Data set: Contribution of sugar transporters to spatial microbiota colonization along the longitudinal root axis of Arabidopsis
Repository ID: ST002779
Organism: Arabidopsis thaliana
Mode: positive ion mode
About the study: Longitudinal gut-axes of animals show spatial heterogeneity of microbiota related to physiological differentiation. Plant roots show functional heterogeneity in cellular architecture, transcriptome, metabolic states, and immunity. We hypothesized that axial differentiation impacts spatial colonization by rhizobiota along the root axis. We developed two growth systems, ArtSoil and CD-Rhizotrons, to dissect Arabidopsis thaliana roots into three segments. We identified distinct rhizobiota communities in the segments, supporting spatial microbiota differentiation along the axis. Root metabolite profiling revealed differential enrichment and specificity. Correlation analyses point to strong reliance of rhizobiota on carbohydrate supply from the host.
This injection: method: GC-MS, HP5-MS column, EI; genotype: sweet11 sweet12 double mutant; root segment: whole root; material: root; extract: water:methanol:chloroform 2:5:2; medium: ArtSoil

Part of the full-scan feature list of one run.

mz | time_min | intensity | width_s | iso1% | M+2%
116.0 | 9.26 | 2.9e3 | 3 | - | -
144.0 | 9.27 | 1.5e3 | 2 | - | -
227.0 | 9.27 | 5.7e3 | 1 | 16 | -
100.0 | 9.27 | 2.5e3 | 2 | - | -
103.0 | 9.28 | 6.6e3 | 2 | - | -
205.1 | 9.28 | 5.8e3 | 1 | 21 | -
133.0 | 9.28 | 5.0e3 | 2 | - | -
102.0 | 9.28 | 3.8e3 | 2 | - | -
292.1 | 9.28 | 1.4e4 | 1 | 28 | 17
117.0 | 9.28 | 4.3e3 | 2 | - | -
307.0 | 9.28 | 3.0e3 | 1 | 27 | -
217.0 | 9.28 | 1.6e3 | 2 | - | -
101.0 | 9.29 | 2.8e3 | 3 | - | -
183.0 | 9.29 | 1.5e3 | 2 | - | -
341.0 | 9.30 | 8.3e3 | 1 | 37 | 29
429.1 | 9.30 | 4.3e3 | 1 | 36 | 29
324.9 | 9.30 | 1.8e3 | 1 | 35 | -
222.0 | 9.31 | 2.0e3 | 2 | 22 | -
174.0 | 9.32 | 3.9e3 | 1 | - | -
86.0 | 9.32 | 2.6e3 | 2 | - | -
285.1 | 9.33 | 6.3e3 | 2 | 24 | 11
227.0 | 9.33 | 1.7e3 | 1 | 23 | -
255.1 | 9.35 | 5.3e3 | 2 | - | -
99.0 | 9.35 | 4.2e3 | 2 | - | -
256.1 | 9.35 | 4.2e3 | 2 | - | -
241.1 | 9.36 | 9.4e3 | 2 | 23 | 14
113.0 | 9.36 | 2.5e3 | 2 | - | -
257.0 | 9.36 | 1.7e3 | 2 | - | -
143.0 | 9.37 | 3.5e3 | 2 | - | -
341.0 | 9.39 | 2.9e3 | 2 | 34 | -
103.0 | 9.42 | 4.3e3 | 2 | - | -
191.0 | 9.42 | 2.0e3 | 2 | 23 | -
118.9 | 9.44 | 1.5e3 | 2 | - | -
193.0 | 9.44 | 1.6e3 | 2 | - | -
355.1 | 9.45 | 1.0e4 | 1 | 38 | 28
267.0 | 9.45 | 9.5e3 | 1 | 30 | 25
223.0 | 9.45 | 2.8e3 | 2 | - | -
129.0 | 9.45 | 1.7e3 | 5 | - | -
281.0 | 9.46 | 1.2e4 | 2 | 26 | 21
443.1 | 9.46 | 8.1e3 | 2 | 47 | -
